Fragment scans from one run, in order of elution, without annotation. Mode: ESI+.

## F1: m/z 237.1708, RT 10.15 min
220.1776/15
219.1745/100
205.1527/9
204.1517/89
189.1280/28
163.1109/24
147.1163/13
135.0822/15
111.0807/56
97.0656/17

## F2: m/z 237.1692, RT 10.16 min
219.1747/100
204.1518/62
189.1269/25
163.1109/16
147.1152/12
135.0811/15
121.0993/12
111.0806/52
109.1034/12
97.0642/16

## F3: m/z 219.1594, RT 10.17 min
205.1529/17
204.1502/100
189.1260/81
147.1161/43
135.0799/13
119.0875/14
111.0810/56
109.1003/25
105.0703/27
97.0651/17

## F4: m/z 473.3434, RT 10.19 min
238.1932/13
237.1841/94
220.1790/27
219.1743/100
203.1473/4
177.0582/5
147.0471/3
129.0565/3
121.1061/4
85.0315/4

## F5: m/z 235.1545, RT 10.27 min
219.1749/100
204.1494/51
189.1270/30
159.1252/15
147.1181/18
121.1005/18
119.0857/16
111.0800/33
93.0692/17
81.0677/16

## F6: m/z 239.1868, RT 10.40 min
147.1169/27
133.1011/49
121.1011/36
119.0855/39
109.1004/48
107.0849/62
105.0696/32
95.0863/100
93.0706/24
81.0690/30

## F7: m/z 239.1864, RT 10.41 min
147.1157/54
133.1005/36
121.1007/30
119.0848/40
109.1010/50
107.0859/57
105.0696/34
95.0851/100
93.0694/31
81.0684/59

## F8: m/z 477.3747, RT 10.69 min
222.1981/4
221.1890/22
204.2186/8
204.1817/31
203.1796/100
163.1525/4
148.1293/6
147.1178/18
133.1009/10
95.0851/4

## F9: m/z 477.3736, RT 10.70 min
221.1894/28
204.1788/18
203.2591/4
203.1781/100
161.1316/2
147.1152/18
134.1058/2
133.1028/4
109.0997/5
81.0708/3

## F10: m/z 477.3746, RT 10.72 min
306.2550/5
222.1922/5
221.1896/27
204.1781/24
203.1801/100
191.1798/5
163.1467/5
147.1132/21
133.0977/4
95.1047/4

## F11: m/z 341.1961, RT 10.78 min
282.1912/14
281.1921/100
240.1525/10
239.1427/39
238.1346/8
225.1241/18
211.1101/11
161.1411/7
93.0695/11
69.0695/7

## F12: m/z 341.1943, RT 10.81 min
282.1901/16
281.1918/100
240.1424/11
239.1445/30
225.1328/9
211.1415/9
107.0851/10
95.0841/11
93.0737/10
81.0714/11

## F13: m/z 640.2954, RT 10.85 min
419.1980/4
357.1542/4
325.0920/17
171.0690/4
163.0389/27
100.0461/5
99.0430/100

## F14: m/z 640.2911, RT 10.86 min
375.1617/4
347.1636/6
325.0847/16
303.1446/4
267.2104/5
177.0627/7
171.0667/4
163.0421/8
99.0430/100

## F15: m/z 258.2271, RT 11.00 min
205.1957/53
150.1351/11
149.1309/95
135.1165/56
123.1169/100
109.1034/23
107.0852/13
95.0866/13
93.0696/15
81.0708/11

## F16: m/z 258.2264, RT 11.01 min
205.1941/61
150.1364/11
149.1328/90
135.1165/66
123.1168/100
109.1001/34
107.0862/12
97.0996/9
95.0860/22
81.0696/21

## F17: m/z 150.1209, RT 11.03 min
107.0848/52
105.0703/30
93.0699/100
92.0567/15
91.0554/83
81.0695/66
79.0543/58
77.0387/68
69.0689/14
65.0381/14

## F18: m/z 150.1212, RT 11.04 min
107.0864/52
105.0698/12
95.0836/23
95.0479/13
93.0690/100
91.0551/74
81.0695/61
79.0540/74
77.0392/60
67.0528/17

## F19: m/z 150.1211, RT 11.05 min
107.0836/32
105.0703/10
93.0692/100
92.0586/10
91.0539/68
81.0692/37
80.0581/8
79.0538/49
77.0376/43
67.0526/13

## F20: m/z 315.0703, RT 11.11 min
313.0701/5
301.0707/16
300.0630/100
283.0590/5
272.0681/8
201.1022/4
185.0920/5
177.0967/4
168.0051/8
133.0649/6

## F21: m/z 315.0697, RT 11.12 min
302.0837/3
301.0640/17
300.0630/100
285.0698/4
283.0631/3
272.0656/11
171.0828/3
168.0080/9
153.0206/4
133.0642/3

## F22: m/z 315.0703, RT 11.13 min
313.0637/2
302.0672/2
301.0683/18
300.0629/100
285.0701/3
283.0656/3
272.0674/10
169.0097/2
168.0045/11
133.0661/4

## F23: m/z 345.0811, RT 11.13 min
332.0794/8
331.0773/15
330.0735/100
314.0586/3
313.0857/5
312.1839/4
312.0631/51
285.0742/4
284.0661/26
159.0750/3

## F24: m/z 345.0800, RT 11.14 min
331.0768/21
330.0731/100
329.1109/3
329.0616/6
315.0421/3
313.0614/12
312.0615/61
302.0782/3
285.0763/5
284.0673/35

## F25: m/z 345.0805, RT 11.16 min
331.0729/11
330.2134/4
330.0717/100
329.0690/5
314.0751/5
313.0661/11
312.0624/78
285.0745/6
284.0671/24
107.0832/3

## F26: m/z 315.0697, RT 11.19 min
313.0708/2
301.0656/16
300.0625/100
272.0695/7
168.0070/5
153.0236/2
135.0436/2
133.0656/3

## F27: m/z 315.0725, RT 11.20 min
302.0666/3
301.0646/16
300.0616/100
285.0688/3
283.0589/3
272.0627/7
168.0043/8
153.0144/2
135.0448/3
133.0624/2

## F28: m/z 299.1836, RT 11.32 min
282.1987/13
281.1916/72
252.1516/17
240.1446/11
239.1457/30
226.1270/22
225.1795/13
225.1251/100
211.1120/17
183.0819/12

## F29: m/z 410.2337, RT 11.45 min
299.1995/22
281.1904/33
269.1851/26
239.1439/18
226.1299/25
225.1261/100
214.1317/19
213.1283/38
197.0942/16
171.0832/28

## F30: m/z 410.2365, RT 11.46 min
299.2033/24
281.1867/32
269.1875/13
239.1404/28
226.1305/18
225.1279/100
214.1294/14
213.1283/53
191.1067/18
171.0787/24

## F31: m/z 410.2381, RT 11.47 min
299.2004/25
281.1894/28
269.1931/18
239.1415/19
226.1323/27
225.1281/100
213.1271/34
185.0888/13
171.0821/19
159.0828/14

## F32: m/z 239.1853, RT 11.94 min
163.1460/49
147.1177/83
133.1002/35
121.1019/36
119.0859/34
109.1020/52
107.0856/100
105.0692/99
95.0858/53
93.0694/40

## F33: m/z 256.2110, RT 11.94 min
163.1481/67
147.1165/84
121.1014/51
119.0848/42
109.1019/46
107.0861/100
105.0693/64
95.0855/56
93.0695/40
81.0702/54

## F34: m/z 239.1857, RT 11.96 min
203.1791/33
163.1455/36
147.1168/70
133.0996/33
119.0853/33
109.1002/49
107.0857/100
105.0697/60
95.0855/41
93.0706/41

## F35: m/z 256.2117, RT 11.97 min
203.1776/47
163.1501/32
147.1162/61
133.1016/36
109.0997/43
107.0853/100
105.0691/51
95.0856/32
93.0698/42
81.0707/43

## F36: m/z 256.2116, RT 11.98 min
203.1789/37
163.1480/47
147.1177/52
121.1005/44
109.1010/46
107.0858/100
105.0702/51
95.0862/41
93.0703/29
81.0700/43

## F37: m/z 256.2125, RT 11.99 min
203.1800/40
163.1491/61
147.1183/74
121.1025/43
109.1002/32
107.0857/100
105.0704/58
95.0862/34
93.0708/35
81.0698/48

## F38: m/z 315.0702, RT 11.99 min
302.0702/4
301.1552/4
301.0677/24
300.0646/100
187.0763/4
173.0984/4
171.0820/5
168.0025/8
95.0836/3
74.9335/4

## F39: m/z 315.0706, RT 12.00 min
302.0669/3
301.0690/17
300.0623/100
299.0589/2
205.0898/2
187.0813/2
168.0060/4
159.0767/1
133.0674/1
95.0821/1

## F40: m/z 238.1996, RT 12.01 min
163.1511/31
147.1177/81
121.1021/35
119.0845/45
109.1007/79
107.0852/100
105.0694/61
95.0854/58
93.0696/64
81.0704/39

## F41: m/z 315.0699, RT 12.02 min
302.0720/2
301.0688/17
300.0631/100
205.0866/1
187.0756/1
168.0034/4
135.0441/1

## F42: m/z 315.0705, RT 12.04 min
302.0667/2
301.0672/17
300.0634/100
187.0760/1
168.0051/5

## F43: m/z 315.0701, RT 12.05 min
302.0708/2
301.0664/17
300.0628/100
168.0059/3

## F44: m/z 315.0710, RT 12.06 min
302.0686/2
301.0663/17
300.0633/100
168.0050/4

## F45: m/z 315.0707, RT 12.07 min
302.0682/2
301.0669/17
300.0630/100
168.0060/4

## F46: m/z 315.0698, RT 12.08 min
302.0682/2
301.0665/16
300.0628/100
168.0057/4

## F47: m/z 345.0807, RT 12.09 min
330.0687/46
329.0663/100

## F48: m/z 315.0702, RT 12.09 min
302.0645/2
301.0667/17
300.0629/100
168.0061/4

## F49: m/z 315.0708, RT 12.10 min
302.0669/3
301.0677/16
300.0630/100
168.0047/3

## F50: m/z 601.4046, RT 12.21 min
584.4200/46
583.4147/82
566.4075/46
565.4023/100
285.2252/24
283.2022/51
281.1873/20
215.1451/18
175.1125/20
171.0806/25

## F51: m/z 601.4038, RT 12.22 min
584.4139/32
583.4160/79
566.4091/60
565.4018/100
285.2216/25
283.2053/34
229.1598/27
227.1432/20
175.1142/21
171.0801/28

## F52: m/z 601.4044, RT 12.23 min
584.4205/30
583.4165/72
566.4068/46
565.4043/100
285.2189/26
283.2046/32
281.1931/18
229.1586/26
227.1423/19
171.0806/24

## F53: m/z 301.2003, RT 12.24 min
283.2051/76
227.1420/100
213.1268/31
199.1104/47
185.0957/80
175.1124/41
173.0978/82
161.0953/49
159.0810/29
69.0690/36

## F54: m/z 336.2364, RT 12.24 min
283.2092/27
227.1431/49
215.1424/22
185.0996/27
175.1100/100
173.0957/49
171.0805/29
161.0929/18
159.0822/19
109.0997/19

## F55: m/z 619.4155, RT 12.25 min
584.4177/28
583.4092/43
566.4069/38
565.4019/100
285.2247/29
283.2062/78
281.1866/30
229.1579/41
175.1121/40
171.0795/35

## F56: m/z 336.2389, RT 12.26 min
283.2090/40
227.1459/53
215.1411/37
185.0946/31
175.1124/100
173.0974/55
171.0796/19
161.0962/21
159.0851/24
109.0981/24

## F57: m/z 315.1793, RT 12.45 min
301.0685/22
300.0606/100
297.1888/15
203.1043/8
199.1086/8
187.0796/12
185.0977/19
177.0922/40
175.0728/22
147.0849/9

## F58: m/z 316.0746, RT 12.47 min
302.0690/4
301.0668/18
300.0625/100
299.0497/4
285.0370/7
187.0742/5
185.0982/5
177.0911/10
175.0733/4
69.0680/5

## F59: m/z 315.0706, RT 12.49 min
302.0702/3
301.0672/17
300.0636/100
299.0553/3
297.1836/4
285.0380/6
272.0720/3
187.0766/2
177.0917/5
175.0736/3

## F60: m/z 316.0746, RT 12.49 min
302.0670/2
301.0658/17
300.0624/100
299.0592/4
297.1871/2
285.0390/5
272.0702/3
185.0974/4
177.0909/5
175.0766/3

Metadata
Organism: Eremophila falcata
MS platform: micrOTOF-Q II
Run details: material: leaf extract; phylogenetic clade: h; setting: eremean
Project: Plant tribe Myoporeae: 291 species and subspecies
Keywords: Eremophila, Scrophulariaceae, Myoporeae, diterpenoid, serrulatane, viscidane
